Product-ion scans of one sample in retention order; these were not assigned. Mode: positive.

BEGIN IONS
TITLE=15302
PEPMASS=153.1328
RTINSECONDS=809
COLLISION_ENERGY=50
89.0975 100
136.1064 14
139.1537 3
END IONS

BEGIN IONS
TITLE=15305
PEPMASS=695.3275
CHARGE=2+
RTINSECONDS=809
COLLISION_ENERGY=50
228.4271 100
695.3317 62
582.3021 22
228.3958 21
390.7083 11
171.0776 8
END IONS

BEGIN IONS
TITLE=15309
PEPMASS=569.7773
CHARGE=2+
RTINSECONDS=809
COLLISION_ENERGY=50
228.4281 100
228.3985 80
261.1039 50
503.7936 49
372.2239 47
151.4604 41
171.0782 40
END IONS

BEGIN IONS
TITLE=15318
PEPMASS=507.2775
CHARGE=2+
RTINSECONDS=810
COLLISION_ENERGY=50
507.2784 100
143.1179 91
413.7143 65
826.4219 60
228.4104 52
115.0865 41
112.0868 31
362.1972 28
143.0821 27
171.0762 27
END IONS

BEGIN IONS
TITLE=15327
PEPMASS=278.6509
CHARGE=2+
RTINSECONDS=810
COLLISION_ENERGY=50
70.0649 100
228.4097 86
153.0663 62
116.0705 30
125.0712 29
278.6531 26
60.0555 24
195.0762 19
303.1769 18
65.8355 16
END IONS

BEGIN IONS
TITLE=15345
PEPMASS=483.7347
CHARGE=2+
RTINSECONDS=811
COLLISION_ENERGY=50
228.4177 100
513.2429 38
709.5292 19
116.2864 18
187.1086 18
152.5713 16
END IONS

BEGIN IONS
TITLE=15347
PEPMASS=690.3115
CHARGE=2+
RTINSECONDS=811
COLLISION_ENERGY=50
228.3925 100
228.3876 97
228.4455 96
187.1086 62
454.2235 37
266.4987 32
143.0816 32
728.3273 31
161.4923 31
167.3826 30
END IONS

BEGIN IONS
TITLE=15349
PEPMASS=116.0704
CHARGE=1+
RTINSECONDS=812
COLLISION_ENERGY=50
70.0650 100
116.0705 21
END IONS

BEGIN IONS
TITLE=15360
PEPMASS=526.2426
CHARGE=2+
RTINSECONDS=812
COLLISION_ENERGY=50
228.4328 100
228.4004 84
110.0714 58
766.3481 42
189.0872 33
190.0911 32
995.5672 31
195.6069 30
317.0620 30
890.7106 27
END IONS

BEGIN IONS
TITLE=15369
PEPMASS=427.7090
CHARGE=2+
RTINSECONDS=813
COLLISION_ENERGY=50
228.4183 100
483.1953 38
155.0448 24
611.2556 22
244.1665 18
129.1023 16
126.2185 15
112.5157 13
646.7740 13
132.3291 13
END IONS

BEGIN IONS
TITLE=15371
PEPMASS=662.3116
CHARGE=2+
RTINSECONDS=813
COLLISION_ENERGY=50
228.4170 100
187.1079 25
143.0821 16
303.4330 13
171.0763 13
END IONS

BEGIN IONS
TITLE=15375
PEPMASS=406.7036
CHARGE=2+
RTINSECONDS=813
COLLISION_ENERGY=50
228.4248 100
170.2075 17
182.0054 14
END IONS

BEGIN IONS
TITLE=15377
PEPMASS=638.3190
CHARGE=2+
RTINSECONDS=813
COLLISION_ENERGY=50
228.4294 100
228.3992 43
143.0816 31
145.8224 25
166.7499 20
END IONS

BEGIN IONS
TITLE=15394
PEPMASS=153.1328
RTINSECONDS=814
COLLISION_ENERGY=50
89.0975 100
136.1064 16
117.0185 6
END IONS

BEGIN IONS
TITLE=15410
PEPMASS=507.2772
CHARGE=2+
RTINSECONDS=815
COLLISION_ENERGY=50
826.4240 100
143.1185 93
127.0867 79
413.7146 71
132.6873 69
117.6437 69
230.3750 66
END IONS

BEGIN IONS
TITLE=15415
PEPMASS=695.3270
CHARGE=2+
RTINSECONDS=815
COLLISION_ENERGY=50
228.4096 100
695.3322 40
582.2938 22
973.4437 14
492.8843 13
294.7110 13
329.1842 13
END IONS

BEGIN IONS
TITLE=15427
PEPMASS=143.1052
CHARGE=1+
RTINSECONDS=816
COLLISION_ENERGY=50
70.0653 100
86.0969 58
134.5920 54
69.2471 51
55.0544 46
71.1943 44
END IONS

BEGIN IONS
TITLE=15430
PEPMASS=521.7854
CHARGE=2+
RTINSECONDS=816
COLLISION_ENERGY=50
228.4304 100
228.3993 46
129.1023 41
818.6290 22
864.7419 21
616.3442 21
744.8523 20
356.0518 19
160.8080 18
END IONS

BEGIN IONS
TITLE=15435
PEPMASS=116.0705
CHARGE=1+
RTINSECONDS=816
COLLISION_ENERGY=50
70.0650 100
116.0705 22
END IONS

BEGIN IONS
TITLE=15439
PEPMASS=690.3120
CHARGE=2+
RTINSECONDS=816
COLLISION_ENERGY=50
228.4022 100
187.1082 80
228.4344 70
357.1735 41
171.0776 40
926.3888 38
143.0822 32
1251.6014 32
448.1979 32
728.3392 32
END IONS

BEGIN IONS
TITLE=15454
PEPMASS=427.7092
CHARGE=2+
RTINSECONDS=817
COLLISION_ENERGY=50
228.4173 100
611.2530 31
483.1945 29
155.0455 14
554.2288 11
115.0869 11
112.0870 11
129.1020 11
411.2110 10
583.2555 10
END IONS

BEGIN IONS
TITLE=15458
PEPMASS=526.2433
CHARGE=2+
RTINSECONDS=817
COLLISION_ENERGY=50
228.4077 100
110.0712 53
189.0876 44
228.4390 39
766.3483 36
223.1559 23
573.1312 20
200.8207 20
END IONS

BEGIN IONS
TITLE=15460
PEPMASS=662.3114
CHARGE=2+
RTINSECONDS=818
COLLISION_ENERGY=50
228.4270 100
228.3963 41
187.1083 33
143.0825 33
171.0760 31
505.2531 31
366.0937 20
END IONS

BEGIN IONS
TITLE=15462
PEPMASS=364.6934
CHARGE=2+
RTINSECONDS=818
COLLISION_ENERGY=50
228.4119 100
86.0600 93
84.0806 44
292.2109 28
272.3951 27
96.0805 27
310.3563 26
187.5393 24
END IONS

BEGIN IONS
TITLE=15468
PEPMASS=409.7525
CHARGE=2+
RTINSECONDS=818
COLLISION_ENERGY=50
228.4191 100
129.1022 91
203.1027 41
140.0710 36
86.0966 29
275.2097 24
125.2952 22
185.4996 20
228.4720 19
END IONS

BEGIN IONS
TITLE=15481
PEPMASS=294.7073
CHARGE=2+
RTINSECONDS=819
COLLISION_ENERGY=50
228.4242 100
72.0807 54
84.0807 45
86.0964 30
129.1022 30
290.8111 7
89.0355 7
247.1223 6
79.5318 6
433.7334 5
END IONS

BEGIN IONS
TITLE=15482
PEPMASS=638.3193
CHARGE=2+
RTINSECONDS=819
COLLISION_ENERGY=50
228.4216 100
913.6931 27
1128.1787 26
201.5334 26
257.5827 26
601.7879 26
874.4909 25
1146.8229 25
950.7794 25
1208.9337 25
END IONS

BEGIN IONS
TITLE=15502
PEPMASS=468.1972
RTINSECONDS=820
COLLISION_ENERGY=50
84.0807 100
70.0648 46
342.2122 36
176.2283 30
END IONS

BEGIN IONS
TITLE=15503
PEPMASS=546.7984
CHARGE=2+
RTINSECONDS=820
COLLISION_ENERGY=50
228.4244 100
127.0866 53
155.0803 36
546.8016 31
228.3611 30
743.1453 21
419.8589 18
END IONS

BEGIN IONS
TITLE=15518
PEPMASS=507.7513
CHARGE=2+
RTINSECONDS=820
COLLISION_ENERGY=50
228.4172 100
557.2798 29
705.5312 14
164.1294 14
280.2855 13
180.0754 11
217.6632 11
352.7468 10
143.1177 10
END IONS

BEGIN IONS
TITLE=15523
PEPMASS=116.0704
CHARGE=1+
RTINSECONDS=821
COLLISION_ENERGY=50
70.0650 100
116.0705 23
END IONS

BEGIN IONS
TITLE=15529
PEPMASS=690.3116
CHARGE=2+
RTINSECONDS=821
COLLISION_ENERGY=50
228.4017 100
228.4341 82
187.1073 50
454.2293 31
926.3895 29
510.2446 20
306.4687 20
END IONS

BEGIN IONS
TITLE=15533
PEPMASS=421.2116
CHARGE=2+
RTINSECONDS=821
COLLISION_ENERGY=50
228.4172 100
203.1026 13
205.1174 12
381.2515 12
197.1043 11
517.5709 11
199.0878 11
96.7171 11
178.3077 10
455.4895 10
END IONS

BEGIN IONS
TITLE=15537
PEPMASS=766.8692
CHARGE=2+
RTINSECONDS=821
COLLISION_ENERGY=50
228.4179 100
228.4696 30
1090.5208 25
228.3471 21
1091.5240 17
275.5090 14
159.0770 13
END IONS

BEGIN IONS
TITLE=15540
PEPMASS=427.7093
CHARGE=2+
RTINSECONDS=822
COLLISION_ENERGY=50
228.4330 100
228.4007 84
483.1946 60
611.2502 52
155.0446 44
129.1025 35
187.9296 21
166.2582 20
END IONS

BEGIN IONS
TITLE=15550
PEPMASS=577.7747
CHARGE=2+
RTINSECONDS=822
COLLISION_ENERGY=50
228.4079 100
228.4391 23
547.2600 8
129.1023 8
668.9814 7
859.0408 7
143.0806 6
END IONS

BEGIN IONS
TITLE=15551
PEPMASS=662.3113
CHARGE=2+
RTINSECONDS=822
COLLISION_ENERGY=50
228.4210 100
505.2540 62
385.6289 61
220.4378 58
584.2537 55
282.3000 55
END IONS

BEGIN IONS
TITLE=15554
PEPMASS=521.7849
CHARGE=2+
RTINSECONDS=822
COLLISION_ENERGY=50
228.4168 100
616.3486 34
129.1024 33
687.9625 22
113.2268 21
228.3605 20
253.3601 20
140.3706 19
456.8568 19
146.6450 19
END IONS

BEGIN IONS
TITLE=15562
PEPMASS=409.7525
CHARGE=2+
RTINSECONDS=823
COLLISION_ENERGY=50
129.1025 100
228.4171 78
86.0965 34
203.1053 30
130.0862 25
127.7461 23
224.1854 21
119.9422 20
END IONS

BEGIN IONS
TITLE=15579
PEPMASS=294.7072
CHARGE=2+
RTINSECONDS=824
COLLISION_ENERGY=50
72.0807 100
84.0807 74
129.1021 67
86.0963 61
228.4047 60
228.4371 33
130.0860 11
230.1511 8
74.0601 7
185.1640 6
END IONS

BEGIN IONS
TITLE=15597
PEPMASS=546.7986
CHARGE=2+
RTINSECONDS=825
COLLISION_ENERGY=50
228.4018 100
228.4341 96
127.0872 49
155.0808 30
143.0820 26
429.8287 22
240.3636 20
END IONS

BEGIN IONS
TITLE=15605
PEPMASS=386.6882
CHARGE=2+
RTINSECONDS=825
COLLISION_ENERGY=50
228.4090 100
228.4397 19
86.0600 16
84.0806 13
110.0715 9
133.1825 9
83.8509 9
92.4671 9
398.1927 8
138.8371 8
END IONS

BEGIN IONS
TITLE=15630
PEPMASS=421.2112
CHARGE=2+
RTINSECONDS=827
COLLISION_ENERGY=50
228.4258 100
809.1799 38
573.2128 34
386.4528 33
96.2778 32
94.8619 30
END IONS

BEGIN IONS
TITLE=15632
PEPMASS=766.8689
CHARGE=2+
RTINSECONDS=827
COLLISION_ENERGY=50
228.4310 100
228.3999 60
1090.5101 56
1350.5825 30
159.0765 28
783.6842 26
179.8268 23
489.9666 23
1154.0220 23
384.3377 22
END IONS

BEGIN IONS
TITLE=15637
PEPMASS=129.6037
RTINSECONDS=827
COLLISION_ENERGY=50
84.0807 100
END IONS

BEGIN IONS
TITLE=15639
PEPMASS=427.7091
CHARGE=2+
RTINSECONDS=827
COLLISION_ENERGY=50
228.4177 100
625.8152 23
243.4304 22
134.0779 20
228.3963 20
380.2887 18
END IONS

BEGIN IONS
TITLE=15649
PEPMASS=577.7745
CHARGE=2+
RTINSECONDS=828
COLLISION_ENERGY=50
228.4334 100
228.4064 99
929.4328 76
171.0775 69
388.2171 64
129.1026 63
130.0866 57
849.0506 54
888.7570 53
618.4540 50
END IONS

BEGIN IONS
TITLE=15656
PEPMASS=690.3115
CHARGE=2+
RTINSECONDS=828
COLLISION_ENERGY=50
228.4264 100
803.3575 20
212.4446 18
END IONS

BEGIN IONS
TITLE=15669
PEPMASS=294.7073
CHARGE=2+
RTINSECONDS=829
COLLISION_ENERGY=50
72.0806 100
84.0806 64
129.1021 55
86.0963 48
185.1657 9
228.4177 8
147.1127 7
130.0865 7
275.2088 5
230.1496 5
END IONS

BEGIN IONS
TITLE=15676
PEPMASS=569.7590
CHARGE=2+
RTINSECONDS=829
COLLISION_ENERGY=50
228.4312 100
228.3804 48
346.5618 25
153.7272 22
END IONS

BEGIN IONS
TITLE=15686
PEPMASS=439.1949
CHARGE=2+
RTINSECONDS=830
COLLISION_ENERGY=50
124.0393 100
228.4263 97
673.3211 42
129.1023 33
113.0705 17
165.3548 15
171.0761 14
121.3548 13
END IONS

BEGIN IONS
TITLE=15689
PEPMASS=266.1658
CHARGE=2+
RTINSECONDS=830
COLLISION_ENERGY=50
84.0807 100
228.4114 54
110.0714 29
70.0651 18
290.1474 11
86.0963 8
249.1337 7
175.1178 7
403.2285 6
70.0286 5
END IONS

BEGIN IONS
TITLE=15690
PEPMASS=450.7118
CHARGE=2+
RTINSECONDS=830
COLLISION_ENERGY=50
228.4052 100
228.4363 59
488.0682 32
526.7664 32
514.1617 30
120.3365 28
306.2812 26
116.8018 25
350.9573 25
END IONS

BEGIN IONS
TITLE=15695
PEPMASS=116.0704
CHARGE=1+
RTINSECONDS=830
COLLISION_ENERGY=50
70.0650 100
116.0705 22
END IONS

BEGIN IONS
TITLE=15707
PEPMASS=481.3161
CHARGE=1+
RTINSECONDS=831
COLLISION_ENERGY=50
84.0806 100
225.1268 79
70.0650 42
373.7901 36
62.9903 33
END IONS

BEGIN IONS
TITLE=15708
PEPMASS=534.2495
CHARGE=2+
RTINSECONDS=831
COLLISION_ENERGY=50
228.4175 100
481.2480 19
698.0923 11
353.9008 11
489.2805 10
END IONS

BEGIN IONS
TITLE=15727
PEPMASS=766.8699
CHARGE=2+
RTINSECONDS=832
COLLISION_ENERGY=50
228.4118 100
991.4396 9
413.0789 9
216.0501 9
286.8856 9
193.2876 9
END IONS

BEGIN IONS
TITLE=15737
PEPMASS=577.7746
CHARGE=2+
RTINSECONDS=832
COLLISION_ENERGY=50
228.4172 100
388.2208 49
171.0759 39
929.4346 29
143.0820 27
127.0870 24
130.0867 23
519.6271 19
191.6187 17
242.1166 16
END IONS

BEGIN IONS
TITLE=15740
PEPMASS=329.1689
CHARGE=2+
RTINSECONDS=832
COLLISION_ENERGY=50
84.0442 100
228.4237 43
84.0809 35
129.1020 31
70.0651 24
417.2563 18
127.8088 16
164.4340 15
315.9704 15
449.6208 15
END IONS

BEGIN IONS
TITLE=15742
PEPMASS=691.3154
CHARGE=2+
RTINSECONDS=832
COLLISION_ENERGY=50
228.4176 100
187.1077 18
1052.2925 10
END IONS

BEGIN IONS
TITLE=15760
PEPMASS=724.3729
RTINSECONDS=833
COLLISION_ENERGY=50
724.3766 100
707.3470 61
112.0870 41
127.0866 40
244.1293 37
118.9226 26
695.8019 23
294.8989 22
169.1082 22
611.3008 22
END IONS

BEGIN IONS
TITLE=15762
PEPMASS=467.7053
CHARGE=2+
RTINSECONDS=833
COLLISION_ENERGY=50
228.4243 100
124.0394 47
730.3483 17
228.3935 12
225.4491 8
169.5988 8
424.2592 8
END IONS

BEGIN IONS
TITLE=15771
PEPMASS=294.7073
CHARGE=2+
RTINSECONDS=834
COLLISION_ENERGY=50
72.0807 100
84.0807 73
129.1022 57
86.0963 53
228.4073 48
147.1132 10
291.9061 9
179.0174 8
85.0847 8
138.5410 7
END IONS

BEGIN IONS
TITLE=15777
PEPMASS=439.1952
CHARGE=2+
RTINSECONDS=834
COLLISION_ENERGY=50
228.4291 100
228.3968 39
124.0385 21
129.1021 11
648.9626 9
398.4503 9
320.7153 8
END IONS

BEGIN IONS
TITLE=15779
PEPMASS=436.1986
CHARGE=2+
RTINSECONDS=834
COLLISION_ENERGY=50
228.4054 100
657.2952 32
187.1090 32
142.0250 28
817.3643 27
186.7094 26
122.2537 23
END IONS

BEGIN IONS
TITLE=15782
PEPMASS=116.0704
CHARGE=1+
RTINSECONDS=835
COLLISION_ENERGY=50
70.0650 100
116.0705 23
END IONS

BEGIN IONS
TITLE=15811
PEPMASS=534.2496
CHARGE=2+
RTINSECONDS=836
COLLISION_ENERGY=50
228.4278 100
162.0244 22
145.8950 20
314.7791 18
327.3155 18
END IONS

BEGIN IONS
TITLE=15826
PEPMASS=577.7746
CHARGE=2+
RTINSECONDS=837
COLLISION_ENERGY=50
228.4052 100
228.4376 43
171.0763 22
143.0817 19
388.2212 17
550.7843 17
129.1031 15
599.6006 15
472.9649 15
252.2060 14
END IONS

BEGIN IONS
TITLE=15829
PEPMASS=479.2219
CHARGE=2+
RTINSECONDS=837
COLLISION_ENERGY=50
228.4114 100
714.3013 55
686.3245 50
578.6306 37
127.0869 32
298.4316 31
180.6419 29
END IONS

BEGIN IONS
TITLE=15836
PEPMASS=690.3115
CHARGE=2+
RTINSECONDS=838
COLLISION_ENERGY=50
187.1081 100
171.0769 57
228.4254 50
454.2274 49
628.2701 49
143.0816 48
798.3330 46
448.2019 43
357.1779 41
1165.5045 27
END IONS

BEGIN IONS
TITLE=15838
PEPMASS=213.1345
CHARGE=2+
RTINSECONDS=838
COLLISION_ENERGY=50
70.0650 100
110.0711 82
228.4063 44
156.0766 22
228.4369 13
84.0810 13
60.0554 13
112.0871 12
95.0602 11
86.0964 9
END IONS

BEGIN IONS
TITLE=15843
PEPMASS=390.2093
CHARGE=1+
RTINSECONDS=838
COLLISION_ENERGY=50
70.0652 100
84.0806 74
158.0919 68
60.0445 47
301.1482 45
242.8976 40
END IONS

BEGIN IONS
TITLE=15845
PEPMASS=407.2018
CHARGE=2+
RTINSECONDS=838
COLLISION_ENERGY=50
228.4029 100
228.4359 74
86.0600 33
724.4586 17
407.2019 17
112.0865 16
298.6996 15
119.9246 15
123.9788 13
END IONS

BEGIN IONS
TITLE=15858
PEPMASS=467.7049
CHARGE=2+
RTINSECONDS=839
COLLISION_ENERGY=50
228.4055 100
124.0392 97
730.3463 43
228.4357 40
840.7873 20
771.9529 19
214.7639 18
247.4550 18
201.1510 16
END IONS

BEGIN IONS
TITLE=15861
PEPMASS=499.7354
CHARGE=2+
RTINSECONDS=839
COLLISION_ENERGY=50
228.4249 100
157.4149 15
168.3732 13
327.0964 13
404.0079 13
END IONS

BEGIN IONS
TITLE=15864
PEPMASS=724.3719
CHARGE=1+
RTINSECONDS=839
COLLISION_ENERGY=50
724.3718 100
511.2550 33
112.0872 31
169.1087 28
127.0868 27
707.3383 25
244.1292 20
191.1963 13
282.3142 13
609.1669 13
END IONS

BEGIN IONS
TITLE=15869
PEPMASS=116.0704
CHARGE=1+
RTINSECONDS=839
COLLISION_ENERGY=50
70.0650 100
116.0704 23
END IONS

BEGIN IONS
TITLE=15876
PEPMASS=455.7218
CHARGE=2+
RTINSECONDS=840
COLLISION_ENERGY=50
228.4176 100
667.3145 20
109.6187 13
95.0705 12
151.1185 11
END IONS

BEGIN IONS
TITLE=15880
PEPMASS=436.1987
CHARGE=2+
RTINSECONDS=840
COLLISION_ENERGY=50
228.4258 100
143.5180 21
560.4132 16
303.7426 16
685.2853 15
805.9605 15
705.7322 15
END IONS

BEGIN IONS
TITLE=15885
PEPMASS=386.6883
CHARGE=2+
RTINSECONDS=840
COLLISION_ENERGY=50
228.4171 100
86.0600 50
84.0808 30
170.2113 22
141.1033 22
129.1038 21
228.3572 21
756.0312 20
85.0769 20
540.1847 19
END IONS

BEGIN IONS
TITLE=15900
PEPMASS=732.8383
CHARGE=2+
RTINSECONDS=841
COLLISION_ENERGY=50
228.4175 100
1086.5111 16
188.7564 13
945.7538 13
279.8711 13
249.0111 12
END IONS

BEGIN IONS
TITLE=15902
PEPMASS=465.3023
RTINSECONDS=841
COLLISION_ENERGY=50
70.0651 100
86.0600 57
430.7917 47
58.9283 41
84.0808 37
73.9299 34
END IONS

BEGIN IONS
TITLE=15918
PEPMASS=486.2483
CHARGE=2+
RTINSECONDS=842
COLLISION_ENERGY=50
228.4180 100
364.7018 17
720.4666 15
269.9177 15
195.1248 14
551.3558 13
196.4513 13
155.2412 12
683.0981 12
235.8558 12
END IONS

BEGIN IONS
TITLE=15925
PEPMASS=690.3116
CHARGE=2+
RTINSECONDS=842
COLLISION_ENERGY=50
187.1084 100
454.2290 65
171.0770 42
798.3386 42
357.1801 33
228.4282 31
143.0813 29
448.1989 24
628.2689 23
926.3893 21
END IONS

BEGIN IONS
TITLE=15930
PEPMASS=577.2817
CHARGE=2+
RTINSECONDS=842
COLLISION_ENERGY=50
262.1403 100
129.1022 76
377.1685 73
173.1288 53
147.1125 52
130.0859 44
228.4047 43
340.4303 23
247.0256 22
577.2858 22
END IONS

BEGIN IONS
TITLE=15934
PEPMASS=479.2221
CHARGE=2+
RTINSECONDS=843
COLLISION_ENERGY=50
228.4227 100
533.1187 13
159.5663 12
625.4453 12
827.8143 12
153.5392 11
251.1586 11
162.2392 11
101.6072 10
END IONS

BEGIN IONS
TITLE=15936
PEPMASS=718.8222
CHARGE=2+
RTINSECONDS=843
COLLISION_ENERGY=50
228.4247 100
228.3767 27
1421.2692 15
270.9777 15
282.0451 14
511.2445 14
330.3313 14
268.3528 14
323.2939 13
559.9697 13
END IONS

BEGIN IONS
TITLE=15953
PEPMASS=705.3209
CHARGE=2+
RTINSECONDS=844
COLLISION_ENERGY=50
228.4206 100
228.4797 22
228.3626 21
631.5724 15
506.4464 15
1156.4135 15
316.3076 14
458.9030 13
161.1957 12
228.3207 12
END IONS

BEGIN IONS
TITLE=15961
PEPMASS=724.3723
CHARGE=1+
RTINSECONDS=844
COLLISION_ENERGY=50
724.3721 100
169.1085 33
707.3427 30
112.0872 30
127.0864 28
511.2492 24
86.0597 16
155.0821 14
244.1284 13
84.0442 13
END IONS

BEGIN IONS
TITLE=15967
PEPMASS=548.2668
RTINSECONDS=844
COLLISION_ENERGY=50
70.0651 100
84.0808 91
128.9660 32
156.9291 30
END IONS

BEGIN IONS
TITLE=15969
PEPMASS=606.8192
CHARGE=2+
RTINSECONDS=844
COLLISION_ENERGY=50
228.4175 100
171.0762 9
797.4211 7
825.4246 6
143.0809 5
145.1005 5
665.0543 5
END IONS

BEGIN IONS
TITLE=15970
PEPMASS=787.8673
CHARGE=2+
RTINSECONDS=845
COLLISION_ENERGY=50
228.4037 100
228.4537 71
787.8643 40
228.5078 24
674.8361 21
444.2570 21
375.3951 20
228.3397 20
228.5618 19
156.7565 19
END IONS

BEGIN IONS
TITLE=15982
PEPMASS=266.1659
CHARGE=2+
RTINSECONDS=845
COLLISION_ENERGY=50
228.4260 100
84.0806 87
70.0649 54
110.0709 52
129.1025 22
228.3955 19
249.1343 17
190.4193 12
93.1510 11
380.5118 11
END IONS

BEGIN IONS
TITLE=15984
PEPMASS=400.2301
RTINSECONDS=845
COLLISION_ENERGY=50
139.0867 100
70.0652 99
84.0808 72
167.0811 48
400.2294 42
90.8877 29
150.0115 26
END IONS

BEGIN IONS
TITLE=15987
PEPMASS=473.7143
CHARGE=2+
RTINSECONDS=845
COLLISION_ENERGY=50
228.4242 100
923.7855 30
187.6086 28
124.1730 23
504.9643 22
END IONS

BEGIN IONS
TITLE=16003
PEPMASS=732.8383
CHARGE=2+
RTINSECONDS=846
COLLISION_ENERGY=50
228.4177 100
228.4433 9
916.4468 8
912.5574 7
1431.2703 7
224.9926 7
1430.8408 7
209.8367 6
742.3003 6
END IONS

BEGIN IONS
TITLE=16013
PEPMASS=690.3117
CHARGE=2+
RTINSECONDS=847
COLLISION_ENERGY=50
187.1078 100
171.0763 92
228.4306 91
454.2300 60
926.3842 52
798.3468 47
448.1965 46
329.5011 39
END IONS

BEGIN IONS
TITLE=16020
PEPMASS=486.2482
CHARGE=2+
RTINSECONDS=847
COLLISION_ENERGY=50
228.4043 100
228.4366 53
129.1022 33
173.0554 24
331.2068 24
145.0600 18
364.7070 17
157.0470 15
283.1783 14
446.2405 14
END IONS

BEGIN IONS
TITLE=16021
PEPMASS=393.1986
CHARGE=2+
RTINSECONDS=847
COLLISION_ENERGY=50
228.4301 100
84.0805 79
86.0599 66
228.3978 51
130.0868 44
568.2488 34
129.1020 33
153.0660 31
195.0765 30
370.1857 22
END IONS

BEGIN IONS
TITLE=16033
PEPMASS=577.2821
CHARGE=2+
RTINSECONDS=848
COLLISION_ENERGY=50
147.1133 100
130.0865 81
129.1021 80
228.4315 77
262.1421 69
173.1290 61
377.1682 52
158.8824 35
174.3723 32
200.2194 31
END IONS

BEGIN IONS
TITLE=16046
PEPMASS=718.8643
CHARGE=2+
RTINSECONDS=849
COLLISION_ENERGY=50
718.8642 100
228.4291 49
171.0778 18
228.3979 15
187.1073 15
625.2993 14
665.0734 13
357.1819 12
625.8035 11
1063.5154 10
END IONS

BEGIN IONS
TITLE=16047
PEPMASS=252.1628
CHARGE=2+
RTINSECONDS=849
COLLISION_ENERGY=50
86.0963 100
84.0806 89
129.1023 45
228.4169 43
69.0699 15
110.0714 11
130.0872 11
147.1136 9
112.5303 7
126.9073 7
END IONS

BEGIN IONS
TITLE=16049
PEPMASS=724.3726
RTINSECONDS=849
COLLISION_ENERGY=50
724.3725 100
169.1086 36
707.3423 34
112.0872 30
127.0865 25
511.2512 17
304.2437 14
213.8669 12
END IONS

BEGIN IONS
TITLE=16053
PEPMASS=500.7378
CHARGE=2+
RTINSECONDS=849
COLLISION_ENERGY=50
228.4084 100
228.4393 16
253.0019 11
999.8239 10
600.7586 9
820.6925 9
288.7783 9
129.1030 9
535.6428 9
113.8831 8
END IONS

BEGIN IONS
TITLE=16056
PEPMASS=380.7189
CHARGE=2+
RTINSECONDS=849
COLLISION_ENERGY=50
84.0806 100
86.0965 16
228.4321 16
632.3398 12
228.4511 10
92.9324 9
182.0985 9
512.6478 8
365.1459 8
228.3768 7
END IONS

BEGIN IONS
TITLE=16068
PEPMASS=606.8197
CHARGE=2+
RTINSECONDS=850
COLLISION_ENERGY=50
797.4295 100
171.0760 97
228.4097 95
388.2197 64
143.0823 44
228.4355 41
250.6557 41
712.3311 40
582.9202 38
418.1258 36
END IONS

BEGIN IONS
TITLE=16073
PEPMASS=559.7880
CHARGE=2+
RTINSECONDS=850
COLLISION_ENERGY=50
228.4171 100
169.1082 28
228.4638 24
495.7650 21
205.7793 19
133.8992 17
120.0808 16
939.2576 16
493.5171 16
197.3230 15
END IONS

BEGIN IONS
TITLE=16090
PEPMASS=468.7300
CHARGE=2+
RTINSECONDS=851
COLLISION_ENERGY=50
228.4174 100
596.6105 8
197.1037 7
183.8306 7
482.5187 7
245.5856 7
338.5048 7
END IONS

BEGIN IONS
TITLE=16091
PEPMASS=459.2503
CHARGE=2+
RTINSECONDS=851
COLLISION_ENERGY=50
129.1024 100
228.4083 89
228.3870 35
228.4628 32
661.6065 27
155.6947 24
375.4282 24
100.2513 23
228.3353 21
END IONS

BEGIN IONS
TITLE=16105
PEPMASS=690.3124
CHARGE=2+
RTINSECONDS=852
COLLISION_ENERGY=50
228.4233 100
244.3931 23
371.9267 20
END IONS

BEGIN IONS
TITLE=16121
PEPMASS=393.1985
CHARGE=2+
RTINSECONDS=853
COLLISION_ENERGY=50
228.4092 100
84.0806 69
86.0602 30
228.4398 29
195.0769 17
239.7360 14
104.5156 14
266.3067 14
130.0874 14
115.4685 14
END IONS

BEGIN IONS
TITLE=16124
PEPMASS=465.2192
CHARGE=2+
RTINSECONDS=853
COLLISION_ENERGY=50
228.4261 100
171.0767 32
143.0815 20
118.3343 18
191.0994 16
504.0786 14
END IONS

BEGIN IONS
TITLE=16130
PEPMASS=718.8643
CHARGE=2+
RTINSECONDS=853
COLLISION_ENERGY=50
718.8643 100
187.1068 21
171.0764 15
625.2984 13
228.4036 11
683.3469 10
1249.5839 9
228.4350 8
1063.5132 8
357.1786 7
END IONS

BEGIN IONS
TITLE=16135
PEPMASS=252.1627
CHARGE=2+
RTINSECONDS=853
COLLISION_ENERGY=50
228.4057 100
84.0805 91
86.0965 74
228.4365 39
129.1026 39
110.0714 26
69.0698 19
197.6903 19
131.3583 18
98.6301 17
END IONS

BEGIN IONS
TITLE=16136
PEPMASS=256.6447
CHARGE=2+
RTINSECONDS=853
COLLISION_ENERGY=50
84.0807 100
110.0711 83
228.4269 65
98.0964 21
228.3954 15
129.1022 14
70.0652 13
139.0861 11
178.1337 9
223.1458 9
END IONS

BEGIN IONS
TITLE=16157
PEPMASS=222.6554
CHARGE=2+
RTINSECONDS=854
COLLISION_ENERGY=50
70.0649 100
228.4132 34
60.0555 33
86.0965 21
175.1185 16
288.2035 10
112.0873 9
71.0494 8
79.2480 7
80.4267 6
END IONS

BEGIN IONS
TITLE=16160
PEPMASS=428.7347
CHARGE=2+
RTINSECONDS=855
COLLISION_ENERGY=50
228.4087 100
129.1025 39
446.2345 23
331.2105 23
631.3491 19
228.4396 18
364.7068 15
110.2813 13
132.1842 11
253.9763 10
END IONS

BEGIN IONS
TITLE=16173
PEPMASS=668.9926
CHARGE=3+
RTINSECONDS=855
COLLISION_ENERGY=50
228.4179 100
647.6658 32
647.9889 28
228.4434 8
669.0007 8
172.9654 7
641.9555 7
602.3032 7
203.6737 6
464.2994 6
END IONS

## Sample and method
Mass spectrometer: Thermo Orbitrap Exploris 240
Run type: pooled QC
This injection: material: Bacterial cells
Study: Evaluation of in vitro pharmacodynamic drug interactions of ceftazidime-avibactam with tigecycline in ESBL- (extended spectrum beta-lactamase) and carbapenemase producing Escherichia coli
